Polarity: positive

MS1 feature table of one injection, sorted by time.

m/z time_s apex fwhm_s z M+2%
158.001 546 2.9e1 3 - -
110.520 546 1.0e1 2 - -
455.220 547 1.4e1 4 - -
145.937 548 1.2e1 5 - -
165.986 548 9.1e0 4 - -
152.993 548 4.1e0 4 - -
130.969 549 8.9e1 13 - -
155.007 549 1.5e1 3 - -
489.088 549 1.3e1 5 - -
113.967 549 5.5e1 15 - -
386.195 550 8.1e0 6 - -
171.995 551 2.4e1 6 - -
141.962 552 5.6e1 3 - -
113.015 552 1.7e1 7 - -
460.197 552 6.6e0 5 - -
419.222 553 4.1e1 4 - -
313.914 553 6.1e0 3 - -
100.014 554 8.1e0 3 - -
101.046 554 8.1e0 7 - -
110.019 554 5.3e1 33 - -
115.963 555 1.4e1 8 - -
101.511 555 5.1e0 7 - -
111.516 556 2.5e1 5 - -
112.517 556 2.4e1 2 - -
112.971 556 8.1e0 5 - -
112.950 557 7.1e0 7 - -
110.520 558 1.2e1 3 - -
140.985 558 1.1e1 2 - -
111.522 559 2.7e1 4 - -
171.145 559 4.1e0 4 - -
100.015 560 9.1e0 5 - -
176.980 560 6.1e0 4 - -
139.022 561 1.3e1 6 - -
114.975 561 1.1e1 4 - -
187.949 561 9.1e0 4 - -
141.006 561 8.4e0 7 - -
169.982 562 2.7e1 4 - -
111.536 562 1.8e1 2 - -
125.971 562 9.1e0 4 - -
126.960 562 7.1e0 5 - -
182.980 562 3.7e1 5 - -
149.980 562 7.9e0 4 - -
393.293 562 4.1e0 5 - -
129.999 563 1.8e1 3 - -
101.069 563 1.4e1 6 - -
154.007 563 5.1e0 7 - -
141.961 563 7.5e1 9 - -
130.019 563 9.1e0 5 - -
130.970 564 8.3e1 4 - -
184.985 564 4.3e1 9 - -
155.979 564 5.3e0 5 - -
159.961 565 2.3e1 2 - -
111.979 565 1.7e1 3 - -
223.992 566 1.1e1 5 - -
113.965 567 4.7e1 10 - -
129.036 567 7.2e0 4 - -
100.508 568 2.9e1 6 - -
111.532 568 1.5e1 3 - -
142.965 568 1.0e1 4 - -
159.969 569 3.0e1 3 - -
100.009 569 8.1e0 10 - -
146.982 569 4.1e0 4 - -
114.015 570 6.1e0 4 - -
113.020 570 1.5e1 8 - -
102.028 570 1.2e1 7 - -
169.978 571 2.4e1 5 - -
143.959 571 2.8e1 9 - -
165.064 571 6.6e0 5 - -
171.992 572 3.0e1 10 - -
128.949 572 3.3e1 4 - -
101.076 572 1.1e1 8 - -
101.043 572 6.1e0 5 - -
139.992 574 2.0e1 10 - -
236.947 574 1.4e1 4 - -
145.943 574 1.3e1 8 - -
169.972 575 1.9e1 7 - -
153.985 575 1.6e1 8 - -
160.987 575 9.1e0 5 - -
128.957 576 4.7e1 4 - -
113.966 576 5.6e1 6 - -
145.953 576 1.5e1 6 - -
143.049 576 6.1e0 7 - -
139.023 577 1.4e1 5 - -
102.512 577 3.0e0 4 - -
188.968 578 7.1e0 5 - -
147.962 578 1.2e1 7 - -
158.007 579 2.6e1 9 - -
274.864 579 6.1e0 4 - -
114.993 579 3.0e0 3 - -
113.014 580 2.4e1 6 - -
101.072 580 1.6e1 7 - -
100.007 580 7.1e0 5 - -
128.961 581 4.9e1 5 - -
101.511 582 9.0e0 3 - -
141.957 582 5.1e1 5 - -
153.986 582 1.5e1 3 - -
187.946 582 7.2e0 6 - -
100.014 582 6.8e0 6 - -
100.512 584 3.1e1 8 - -
303.872 584 2.2e1 5 - -
139.023 584 1.7e1 2 - -
119.054 585 8.1e0 5 - -
147.051 585 6.1e0 5 - -
113.965 586 4.9e1 6 - -
159.959 586 1.9e1 6 - -
199.988 586 1.7e1 7 - -
102.085 586 8.1e0 4 - -
101.085 586 7.8e0 3 - -
241.888 587 3.0e1 3 - -
144.981 587 8.1e0 3 - -
199.976 587 1.8e1 4 - -
137.974 587 8.8e0 3 - -
256.916 588 6.7e0 4 - -
101.066 589 1.4e1 5 - -
112.961 589 6.7e0 4 - -
110.020 590 6.6e1 28 - -
111.521 590 3.3e1 15 - -
236.942 590 2.1e1 8 - -
113.027 590 1.9e1 4 - -
141.960 591 5.8e1 3 - -
154.991 591 2.4e1 2 - -
145.962 591 8.1e0 5 - -
101.512 591 7.1e0 6 - -
113.964 591 4.1e1 5 - -
156.971 591 2.9e1 4 - -
200.997 591 9.1e0 5 - -
117.928 591 7.3e0 4 - -
145.001 592 4.1e0 6 - -
183.083 593 2.2e1 5 - -
187.966 594 1.6e1 5 - -
145.952 594 1.5e1 3 - -
112.519 596 2.2e1 8 - -
446.265 598 2.5e1 6 - -
141.957 598 5.7e1 4 - -
156.972 598 2.5e1 5 - -
201.001 599 1.3e1 3 - -
176.978 599 9.3e0 4 - -
258.897 599 2.6e1 2 - -
415.202 599 1.6e1 4 - -
114.971 600 8.1e0 6 - -
101.014 600 6.1e0 5 - -
154.981 600 1.9e1 6 - -
147.968 601 9.1e0 4 - -
100.510 601 3.4e1 7 - -
437.186 602 1.4e1 3 - -
236.952 602 1.0e1 3 - -
241.889 603 3.6e1 4 - -
182.988 605 2.7e1 3 - -
100.016 605 7.1e0 4 - -
125.960 605 5.1e0 2 - -
144.993 607 8.1e0 3 - -
127.982 607 4.1e0 4 - -
141.003 608 1.3e1 6 - -
112.533 609 8.2e0 4 - -
128.955 609 3.9e1 12 - -
100.510 609 2.7e1 6 - -
113.018 610 2.2e1 4 - -
119.060 610 6.1e0 4 - -
169.988 612 1.6e1 7 - -
130.002 612 1.4e1 3 - -
130.973 613 7.9e1 6 - -
242.868 613 7.1e0 6 - -
112.518 614 2.2e1 2 - -
171.991 614 2.1e1 3 - -
102.038 614 8.1e0 4 - -
350.248 614 7.1e0 3 - -
157.041 614 5.1e0 3 - -
100.016 614 8.8e0 4 - -
113.967 615 4.8e1 24 - -
274.866 615 8.1e0 4 - -
158.000 615 1.9e1 3 - -
184.983 616 4.9e1 7 - -
143.959 617 2.0e1 4 - -
139.022 618 1.4e1 6 - -
476.263 618 8.1e0 7 - -
141.964 618 7.4e1 6 - -
148.972 618 1.0e1 3 - -
165.978 618 8.1e0 6 - -
288.895 618 4.1e0 6 - -
130.969 620 6.9e1 3 - -
154.988 620 2.5e1 9 - -
199.996 620 1.1e1 5 - -
151.978 620 6.1e0 5 - -
112.520 621 2.2e1 5 - -
139.981 621 1.7e1 3 - -
130.004 621 1.2e1 5 - -
154.999 622 3.3e1 5 - -
141.957 624 5.9e1 4 - -
258.878 624 1.9e1 3 - -
112.516 624 2.0e1 5 - -
100.009 624 1.2e1 3 - -
659.333 624 5.1e0 2 - -
159.959 625 1.8e1 8 - -
381.262 625 5.9e1 8 - -
130.972 626 6.8e1 4 - -
128.956 626 4.6e1 3 - -
110.020 626 6.3e1 13 - -
100.510 626 3.9e1 17 - -
156.970 626 2.2e1 6 - -
476.264 626 8.1e0 3 - -
